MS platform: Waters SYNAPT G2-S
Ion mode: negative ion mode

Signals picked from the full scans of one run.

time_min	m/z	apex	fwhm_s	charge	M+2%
6.52	1029.570	1.5e4	4	1	26
6.52	1119.539	1.3e4	6	1	27
6.52	515.205	7.5e3	7	1	-
6.52	572.241	7.4e3	9	1	39
6.52	512.307	7.1e3	4	1	-
6.52	1187.525	6.2e3	6	1	26
6.52	644.239	5.8e3	6	1	15
6.52	515.170	5.4e3	5	-	-
6.54	514.283	7.2e6	6	1	7
6.54	515.232	1.0e4	5	-	-
6.54	515.348	9.0e3	5	-	-
6.54	515.190	8.1e3	6	-	-
6.54	515.128	6.4e3	7	3	-
6.62	512.267	8.5e5	10	1	-
6.62	580.254	7.0e4	6	1	-
6.62	648.241	1.1e4	6	1	-
6.62	716.228	8.5e3	6	1	-
6.62	1047.521	6.4e3	5	1	53
6.64	784.215	4.4e3	10	1	-
6.66	313.119	6.0e3	4	1	-
6.67	253.050	3.6e4	4	1	-
6.69	498.288	3.0e4	5	1	7
6.74	511.253	5.9e3	4	-	-
6.76	213.113	4.7e4	5	1	-
6.76	281.100	1.5e4	5	1	-
6.76	542.277	1.0e4	6	1	14
6.80	174.956	6.4e3	25	-	-
6.80	248.960	4.4e3	23	1	-
6.82	112.986	5.3e3	23	-	-
6.84	313.119	2.4e4	4	1	3
6.84	496.272	1.6e4	7	1	-
6.86	431.227	5.3e3	4	-	-
6.87	544.293	2.4e4	4	1	10
6.87	201.113	1.4e4	4	1	-
6.87	223.095	1.3e4	4	-	-
6.92	498.288	4.9e5	6	1	7
6.92	566.275	4.2e4	4	1	10
6.92	252.087	1.2e4	3	-	-
6.92	634.262	5.4e3	4	1	8
6.94	1035.557	1.0e4	5	1	26
6.99	1051.552	2.8e5	5	1	22
6.99	1029.570	4.3e4	5	1	23
6.99	1119.539	1.7e4	6	1	27
6.99	515.417	1.1e4	8	-	-
6.99	515.144	7.8e3	5	-	-
6.99	515.246	5.2e3	8	1	-
6.99	484.272	4.4e3	6	1	-
7.00	514.283	9.5e6	6	1	6
7.00	582.270	1.7e5	8	1	7
7.00	515.339	2.0e4	5	1	-
7.00	515.428	9.9e3	5	-	-
7.00	515.380	9.3e3	6	-	-
7.00	1187.525	6.1e3	7	1	31
7.00	572.241	5.4e3	8	1	40
7.02	650.257	2.4e4	9	1	-
7.02	718.244	1.2e4	9	1	-
7.02	786.230	6.0e3	5	1	13
7.04	203.065	1.4e4	4	1	4
7.04	162.026	1.0e4	4	1	-
7.06	257.176	7.4e3	4	-	-
7.09	510.251	1.2e4	5	1	4
7.09	223.055	7.8e3	3	1	-
7.11	496.272	5.4e4	4	1	-
7.11	564.259	6.3e3	5	1	-
7.12	335.101	7.6e3	6	1	-
7.12	313.119	5.8e3	6	1	-
7.12	269.129	5.7e3	6	1	-
7.14	165.979	1.4e5	5	1	6
7.14	354.947	5.4e3	5	-	-
7.14	134.007	5.1e3	5	-	-
7.14	394.886	4.6e3	6	-	-
7.19	554.314	5.4e3	5	-	-
7.20	464.300	6.7e3	3	1	-
7.22	361.201	8.9e3	3	-	-
7.24	269.045	1.6e4	4	1	-
7.27	487.236	7.2e3	7	1	5
7.35	215.129	1.1e4	5	-	-
7.35	237.111	7.6e3	5	-	-
7.35	313.119	5.9e3	5	1	7
7.37	174.956	5.6e3	50	-	-
7.39	112.986	5.0e3	50	-	-
7.40	517.316	3.5e4	4	1	6
7.40	585.303	2.3e4	4	1	7
7.44	464.181	1.4e4	4	1	5
7.46	498.288	5.9e5	6	1	6
7.46	566.275	6.1e4	6	1	9
7.46	634.262	1.1e4	6	1	14
7.46	702.249	5.7e3	6	1	11
7.47	423.274	4.5e3	4	1	-
7.51	313.119	1.5e4	5	1	-
7.51	663.372	5.2e3	5	1	-
7.51	335.100	4.8e3	5	-	-
7.54	553.336	6.1e3	6	-	-
7.54	661.357	4.4e3	6	1	-
7.55	464.181	2.2e4	5	1	5
7.55	486.163	6.0e3	7	1	-
7.59	317.129	4.9e3	53	2	-
7.62	501.320	8.0e4	4	1	6
7.62	569.308	4.9e4	4	1	6
7.62	531.298	8.4e3	10	1	-
7.62	267.113	6.2e3	4	-	-
7.67	275.026	3.0e5	5	1	31
7.67	407.279	1.1e5	4	1	3
7.67	189.974	7.8e4	5	1	32
7.67	343.013	1.3e4	5	-	-
7.67	345.010	4.5e3	5	-	-
7.69	464.301	1.2e4	4	1	-
7.69	285.126	1.0e4	7	1	-
7.72	503.336	4.5e3	4	1	-
7.75	269.139	5.0e3	4	1	-
7.77	475.266	3.7e4	4	1	4
7.77	229.144	1.5e4	4	-	-
7.77	453.284	1.4e4	4	1	-
7.77	251.126	8.6e3	4	-	-
7.77	543.253	8.4e3	4	1	-
7.77	611.240	4.7e3	4	-	-
7.79	533.310	1.2e4	4	1	7
7.79	261.994	7.3e3	4	-	-
7.79	494.292	6.6e3	6	1	10
7.82	447.132	1.5e4	5	1	4
7.84	443.169	7.1e3	3	1	-
7.87	407.279	1.5e6	5	1	3
7.87	475.266	2.5e5	5	1	4
7.87	837.546	1.9e5	6	-	-
7.87	453.284	1.1e5	5	1	3
7.87	543.253	2.5e4	5	1	6
7.87	405.263	1.5e4	4	1	-
7.87	465.237	1.5e4	5	-	-
7.87	611.240	1.2e4	5	1	7
7.87	659.341	1.1e4	5	-	-
7.87	269.139	6.2e3	4	-	-
7.87	503.265	5.8e3	5	1	-
7.87	467.236	5.0e3	6	1	-
7.87	679.226	5.0e3	5	1	-
7.87	537.236	4.7e3	5	1	-
7.90	178.087	8.4e3	5	-	-
7.90	267.113	8.3e3	5	-	-
7.90	222.077	6.1e3	5	-	-
7.97	545.312	1.2e4	7	1	11
8.00	501.320	2.2e4	4	1	-
8.00	569.308	9.5e3	4	1	-
8.02	405.263	5.0e4	4	1	-
8.02	473.250	1.7e4	4	1	-
8.02	541.237	4.5e3	3	1	-
8.04	267.113	6.4e4	4	1	-
8.04	533.310	2.4e4	5	1	6
8.04	487.305	5.7e3	5	1	-
8.06	374.186	1.0e4	5	-	-
8.06	440.158	5.0e3	5	1	-
8.06	283.110	4.9e3	8	1	-
8.10	515.300	7.6e3	5	1	10
8.10	463.305	7.0e3	5	-	-
8.14	418.176	1.7e4	4	1	5
8.17	243.160	9.9e3	3	-	-
8.17	391.284	7.2e3	4	1	-
8.17	265.142	5.6e3	4	-	-
8.19	501.320	7.5e4	8	1	6
8.19	569.308	3.9e4	7	1	6
8.19	405.263	3.9e4	4	1	-
8.19	473.250	1.8e4	4	1	-
8.20	451.269	1.3e4	3	1	6
8.22	513.275	6.0e3	92	-	-
8.24	209.155	9.9e4	5	-	-
8.24	321.131	5.5e4	5	-	-
8.24	529.277	1.8e4	5	-	-
8.24	253.144	1.7e4	5	-	-
8.27	293.179	1.0e4	8	1	8
8.28	269.131	3.0e4	15	1	3
8.30	411.305	1.6e6	4	1	3
8.30	479.291	1.4e5	4	1	4
8.30	845.596	1.3e5	4	1	-
8.30	407.279	9.4e4	4	1	3
8.30	410.298	2.3e4	4	-	-
8.30	547.278	2.1e4	4	1	5
8.30	551.222	1.4e4	4	1	-
8.30	457.309	9.1e3	4	-	-
8.30	475.266	9.0e3	4	1	-
8.30	469.263	8.8e3	4	1	40
8.30	615.265	7.8e3	4	1	9
8.32	499.305	9.1e4	4	1	-
8.32	567.292	2.8e4	4	1	-
8.35	501.320	1.4e5	4	1	4
8.35	569.307	5.4e4	4	1	7
8.35	371.207	4.4e4	3	1	-
8.35	293.086	1.2e4	4	1	-
8.35	439.194	8.6e3	3	-	-
8.35	586.298	4.4e3	4	-	-
8.37	448.305	6.3e3	4	-	-
8.39	395.309	1.2e6	3	1	3
8.39	441.315	8.5e4	3	1	-
8.39	487.341	1.2e4	3	1	-
8.39	453.268	1.0e4	3	-	-
8.39	480.286	5.1e3	3	-	-
8.40	463.296	1.8e5	6	1	4
8.40	391.284	1.8e4	5	1	-
8.40	531.283	1.8e4	6	1	-
8.40	535.226	1.6e4	5	1	-
8.40	599.271	7.2e3	5	-	-
8.40	394.303	5.8e3	3	-	-
8.47	617.271	6.0e3	11	1	-
